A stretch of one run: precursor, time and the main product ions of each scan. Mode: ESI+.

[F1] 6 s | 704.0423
s 50-100%: 644.009
m 15-50%: 602.025; 645.011
w 0-15%: 84.961; 622.018; 685.986

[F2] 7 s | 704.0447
s 50-100%: 644.013
m 15-50%: 602.024
w 0-15%: 603.032; 645.017

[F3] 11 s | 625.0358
s 50-100%: 622.029
m 15-50%: 623.031
w 0-15%: 393.972; 415.973; 455.987; 475.993; 477.990; 540.007; 558.017

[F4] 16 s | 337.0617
s 50-100%: 132.003; 204.024; 279.057; 337.062
m 15-50%: 138.053; 146.019; 175.044; 178.009; 203.077; 233.050; 261.048
w 0-15%: 189.061; 217.055; 247.066

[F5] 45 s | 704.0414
s 50-100%: 644.011
m 15-50%: 602.027; 645.011
w 0-15%: 135.001; 582.018; 646.015

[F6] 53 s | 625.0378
s 50-100%: 622.029
m 15-50%: 623.032
w 0-15%: 393.971; 475.993; 477.989; 540.005; 558.018

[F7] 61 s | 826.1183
s 50-100%: 622.029
m 15-50%: 188.071; 623.032
w 0-15%: 189.073; 205.097; 624.028

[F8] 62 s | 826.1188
s 50-100%: 622.029
m 15-50%: 188.071; 205.097
w 0-15%: 189.074; 623.031; 624.032

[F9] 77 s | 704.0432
s 50-100%: 644.008
m 15-50%: 602.018
w 0-15%: 645.015; 646.013

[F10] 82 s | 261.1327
s 50-100%: 261.130
w 0-15%: 84.045; 130.051; 142.055; 187.028; 198.110

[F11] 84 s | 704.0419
s 50-100%: 644.012
m 15-50%: 602.026; 645.011
w 0-15%: 622.018

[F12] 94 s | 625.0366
s 50-100%: 622.029
m 15-50%: 623.031
w 0-15%: 393.970; 455.987; 475.994; 477.989; 540.006; 558.016

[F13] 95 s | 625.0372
s 50-100%: 622.029
m 15-50%: 623.031
w 0-15%: 393.971; 455.987; 475.994; 477.989; 540.006; 558.018

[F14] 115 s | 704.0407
s 50-100%: 644.012
m 15-50%: 645.012
w 0-15%: 84.959; 602.023; 646.021; 685.990

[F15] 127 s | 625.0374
s 50-100%: 622.029
m 15-50%: 623.031
w 0-15%: 393.971; 455.989; 475.994; 477.989; 540.006; 558.017

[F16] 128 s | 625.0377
s 50-100%: 622.029
m 15-50%: 623.032
w 0-15%: 393.970; 455.987; 475.994; 477.989; 540.006; 558.016

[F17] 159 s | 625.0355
s 50-100%: 622.029
m 15-50%: 623.032
w 0-15%: 393.971; 455.988; 475.994; 477.989; 540.007; 558.017

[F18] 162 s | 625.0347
s 50-100%: 622.029
m 15-50%: 623.032
w 0-15%: 393.970; 455.988; 475.995; 477.990; 540.006; 558.016

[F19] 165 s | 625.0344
s 50-100%: 622.029
m 15-50%: 623.032
w 0-15%: 393.971; 455.988; 475.995; 477.990; 540.006; 558.016

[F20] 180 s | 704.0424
s 50-100%: 644.012
m 15-50%: 645.019
w 0-15%: 86.098; 582.009; 602.027

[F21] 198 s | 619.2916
s 50-100%: 540.006
m 15-50%: 393.972; 455.988; 475.994; 477.989; 558.015
w 0-15%: 289.943; 331.954; 351.960; 413.977; 415.972; 457.983; 478.981; 541.010

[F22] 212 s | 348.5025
s 50-100%: 273.124
m 15-50%: 227.118; 255.114; 274.120; 287.140; 315.133
w 0-15%: 214.109; 228.102; 228.125; 245.130; 246.114; 256.118; 316.133; 329.148

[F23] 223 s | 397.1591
s 50-100%: 397.161
w 0-15%: 361.189

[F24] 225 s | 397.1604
s 50-100%: 397.161
w 0-15%: 115.959; 133.973; 215.055; 232.166; 307.096; 361.184

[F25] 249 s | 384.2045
s 50-100%: 384.204
w 0-15%: 313.206; 381.196

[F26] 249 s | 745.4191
s 50-100%: 745.417
w 0-15%: 644.011; 705.981

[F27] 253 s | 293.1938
s 50-100%: 212.096; 230.106
m 15-50%: 72.081; 194.085; 248.116
w 0-15%: 153.059; 171.069; 189.082; 195.086; 202.127; 213.098; 231.109; 249.121; 257.119

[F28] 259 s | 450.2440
s 50-100%: 450.243
w 0-15%: 133.087; 218.097; 240.111; 304.191; 447.235; 447.735

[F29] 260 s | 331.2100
s 50-100%: 255.113; 331.209
m 15-50%: 227.119
w 0-15%: 182.096; 210.092; 212.094; 227.083; 228.123; 238.083; 240.089; 241.096; 256.116; 301.118; 329.190

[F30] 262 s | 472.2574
s 50-100%: 472.256
w 0-15%: 89.060; 133.085; 142.940; 177.113; 233.072; 240.106; 291.071; 469.251; 469.747; 470.243; 470.747

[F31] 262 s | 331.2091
s 50-100%: 241.097; 331.209
m 15-50%: 213.101; 226.073; 227.117; 229.097; 255.111; 283.108
w 0-15%: 214.105; 227.080; 240.086; 242.098; 268.093; 329.195

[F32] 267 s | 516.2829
s 50-100%: 516.284
w 0-15%: 89.060; 133.087; 166.089; 177.113; 333.066; 385.042; 491.276; 492.262; 513.278; 513.773

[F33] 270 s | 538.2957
s 50-100%: 538.297
w 0-15%: 87.044; 219.077; 228.040; 535.291; 536.282

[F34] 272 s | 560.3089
s 50-100%: 560.308
w 0-15%: 144.076; 166.091; 199.019; 387.211; 557.292; 557.803

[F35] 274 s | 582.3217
s 50-100%: 582.321
w 0-15%: 177.112; 558.021; 579.308; 580.321

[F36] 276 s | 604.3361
s 50-100%: 604.334
w 0-15%: 177.112; 601.334

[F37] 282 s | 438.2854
s 50-100%: 274.215; 438.285
m 15-50%: 418.255
w 0-15%: 275.219; 292.232; 436.286

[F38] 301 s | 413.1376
s 50-100%: 142.938
m 15-50%: 253.193
w 0-15%: 97.066; 133.099; 144.933; 157.098; 159.112; 171.116; 197.131; 198.135; 213.161; 254.203

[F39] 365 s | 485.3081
s 50-100%: 485.309
w 0-15%: 157.017; 483.283

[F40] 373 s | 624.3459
s 50-100%: 622.029
w 0-15%: 255.211; 256.214; 273.221; 393.971; 455.988; 475.994; 477.990; 540.007; 558.016

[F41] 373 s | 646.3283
s 50-100%: 469.292
m 15-50%: 470.296
w 0-15%: 179.068; 199.022; 451.282; 452.282; 471.302; 511.304; 644.012; 646.328

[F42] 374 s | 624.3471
s 50-100%: 622.029
w 0-15%: 255.211; 273.221; 393.970; 455.988; 475.995; 477.990; 540.007; 558.017

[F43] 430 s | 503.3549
s 50-100%: 503.355
w 0-15%: 443.214; 446.237; 467.298; 468.297; 501.319

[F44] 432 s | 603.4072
s 50-100%: 603.405
w 0-15%: 371.166; 489.258

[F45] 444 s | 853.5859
s 50-100%: 853.586

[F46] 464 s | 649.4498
s 50-100%: 649.445
w 0-15%: 343.223

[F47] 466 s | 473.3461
s 50-100%: 473.344
m 15-50%: 140.038
w 0-15%: 142.033

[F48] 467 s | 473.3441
s 50-100%: 473.345
m 15-50%: 140.037
w 0-15%: 179.070; 197.077; 207.071

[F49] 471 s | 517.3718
s 50-100%: 517.371
w 0-15%: 343.220

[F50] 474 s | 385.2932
s 50-100%: 385.293
w 0-15%: 109.064; 153.054; 181.048; 297.278; 324.324; 337.208; 355.211

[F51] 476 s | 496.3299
s 50-100%: 496.329
w 0-15%: 95.085; 109.103; 206.929; 433.253; 493.238; 493.281; 494.284

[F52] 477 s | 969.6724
s 50-100%: 969.671
w 0-15%: 343.221

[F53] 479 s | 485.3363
s 50-100%: 109.103; 389.249; 425.286; 447.289

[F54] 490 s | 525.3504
s 50-100%: 525.350
w 0-15%: 522.499; 522.592

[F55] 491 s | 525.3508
s 50-100%: 525.349
w 0-15%: 95.086; 205.086; 273.180; 450.292; 469.321; 487.335; 522.595; 523.242; 523.595

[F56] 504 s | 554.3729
s 50-100%: 554.371
m 15-50%: 551.634
w 0-15%: 239.095; 551.356; 552.636

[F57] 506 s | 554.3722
s 50-100%: 554.371
w 0-15%: 223.094; 550.625; 551.365; 551.631; 552.639

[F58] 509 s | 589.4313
s 50-100%: 589.428
w 0-15%: 123.040; 586.392; 587.384; 587.561

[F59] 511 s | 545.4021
s 50-100%: 545.401
w 0-15%: 256.821; 313.201; 343.226; 389.248; 447.300; 485.255; 505.337; 543.401

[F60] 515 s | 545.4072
s 50-100%: 545.404
w 0-15%: 267.124; 487.288; 507.307

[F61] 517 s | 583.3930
s 50-100%: 583.392
w 0-15%: 255.239; 558.017; 563.372; 580.610; 581.356

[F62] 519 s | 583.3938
s 50-100%: 583.391
w 0-15%: 447.296; 558.015; 581.366

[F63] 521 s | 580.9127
s 50-100%: 297.120; 389.247; 447.297

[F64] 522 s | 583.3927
s 50-100%: 583.392
w 0-15%: 117.093; 389.250; 441.319; 525.175; 558.017; 565.381; 580.668; 581.375

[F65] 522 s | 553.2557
s 50-100%: 550.630; 551.632; 553.258
w 0-15%: 80.949; 223.090; 298.353; 419.185; 551.314

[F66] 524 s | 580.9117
s 50-100%: 117.090; 175.147; 181.085; 578.658; 579.361

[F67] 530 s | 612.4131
s 50-100%: 612.415
m 15-50%: 283.263
w 0-15%: 251.092; 609.350; 610.345

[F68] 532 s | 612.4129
s 50-100%: 612.413
w 0-15%: 123.040; 181.085; 195.075; 205.085; 228.085; 251.090; 251.129; 271.114; 283.259; 609.354; 610.353; 610.585

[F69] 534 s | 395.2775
s 50-100%: 174.990; 395.277
m 15-50%: 158.995; 167.036; 170.996; 173.011; 177.008; 184.985; 185.011; 189.008; 199.003; 199.026; 229.179; 313.168

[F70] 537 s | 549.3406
s 50-100%: 549.340
m 15-50%: 377.194; 437.215; 489.319
w 0-15%: 207.066; 225.076; 265.070; 378.198; 434.253; 438.219; 490.324; 513.352; 546.380; 547.378

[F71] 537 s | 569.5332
s 50-100%: 569.533
m 15-50%: 489.321
w 0-15%: 104.992; 117.037; 117.072; 317.252; 318.254; 377.198; 399.171; 490.325; 511.303; 535.330; 551.525; 552.523

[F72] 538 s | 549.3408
s 50-100%: 549.342
m 15-50%: 377.196; 489.324
w 0-15%: 225.043; 225.078; 265.072; 298.349; 355.069; 378.197; 437.215; 438.221; 490.325; 546.377; 547.383

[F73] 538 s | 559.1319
s 50-100%: 559.132
w 0-15%: 123.041; 208.031; 223.063; 224.063; 225.043; 237.114; 281.052; 283.050; 287.005; 299.060; 301.061; 356.072; 357.067

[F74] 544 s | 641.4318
s 50-100%: 641.433
w 0-15%: 123.041; 255.119; 283.263; 311.117; 311.296; 312.303; 607.395; 608.382; 638.610

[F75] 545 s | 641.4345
s 50-100%: 641.435
w 0-15%: 123.041; 198.865; 209.081; 235.131; 244.845; 283.263; 307.079; 311.293; 312.302; 638.608; 639.334; 639.404

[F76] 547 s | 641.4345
s 50-100%: 641.435
w 0-15%: 117.091; 171.015; 181.086; 223.101; 251.089; 261.073; 283.265; 284.270; 311.295; 448.309; 638.611; 639.331; 639.600

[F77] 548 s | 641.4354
s 50-100%: 641.433
w 0-15%: 123.041; 177.088; 193.092; 237.111; 283.263; 311.296; 389.247; 447.303; 505.333; 584.391; 638.394; 638.601; 639.611

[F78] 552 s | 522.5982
s 50-100%: 522.597
w 0-15%: 481.247

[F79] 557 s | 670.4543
s 50-100%: 670.456
w 0-15%: 179.102; 181.087; 193.082; 209.077; 283.262; 311.295; 312.302

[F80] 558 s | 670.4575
s 50-100%: 670.457
w 0-15%: 137.057; 181.086; 184.888; 209.079; 283.264; 311.298; 312.303; 447.292; 561.374; 667.636

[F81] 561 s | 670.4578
s 50-100%: 670.457
w 0-15%: 177.088; 198.865; 283.264; 311.295; 505.330; 668.628

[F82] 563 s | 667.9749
s 50-100%: 311.298
m 15-50%: 123.043; 283.260; 312.298
w 0-15%: 343.170; 665.426; 666.437

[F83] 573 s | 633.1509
s 50-100%: 633.151
w 0-15%: 73.046; 223.063; 225.045; 227.041; 283.050; 285.010; 299.060; 301.063; 355.072; 356.073; 357.069; 358.071; 361.027

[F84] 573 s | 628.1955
s 50-100%: 355.070
m 15-50%: 223.064; 225.045; 267.001; 281.051; 285.011; 299.062; 356.072; 357.068; 359.029; 371.103
w 0-15%: 73.047; 224.064; 341.018

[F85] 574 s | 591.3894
s 50-100%: 591.387
m 15-50%: 285.010; 299.063; 355.071; 479.268
w 0-15%: 73.048; 123.045; 149.045; 239.093; 267.001; 281.055; 286.014; 356.069; 588.541

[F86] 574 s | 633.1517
s 50-100%: 633.151
w 0-15%: 223.062; 224.064; 225.065; 283.051; 285.014; 286.013; 287.005; 299.057; 300.061; 355.072; 356.071; 357.069; 358.071

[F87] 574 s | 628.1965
s 50-100%: 355.071
m 15-50%: 223.065; 225.046; 266.999; 281.052; 285.010; 299.061; 356.072; 357.072; 359.029; 371.100
w 0-15%: 224.066; 360.028; 429.089

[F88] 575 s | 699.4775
s 50-100%: 699.476
m 15-50%: 384.326
w 0-15%: 123.039; 131.083; 237.111; 242.839; 271.111; 281.096; 311.295; 355.305; 385.328; 386.338; 401.354; 665.601

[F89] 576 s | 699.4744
s 50-100%: 699.476
m 15-50%: 384.326
w 0-15%: 123.079; 145.100; 181.085; 197.078; 251.095; 279.118; 311.293; 385.334; 401.353; 402.361; 665.603; 666.602

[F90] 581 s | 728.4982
s 50-100%: 728.497
w 0-15%: 80.950; 197.075; 295.114; 587.560; 685.435

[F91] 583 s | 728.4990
s 50-100%: 728.497
w 0-15%: 184.888; 686.441

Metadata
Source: Homo sapiens
Mass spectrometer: maXis
Preparation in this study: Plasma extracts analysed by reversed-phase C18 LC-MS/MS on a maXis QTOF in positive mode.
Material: blood plasma
Method: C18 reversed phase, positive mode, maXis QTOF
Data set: ONR - Human-Plasma - QTOF
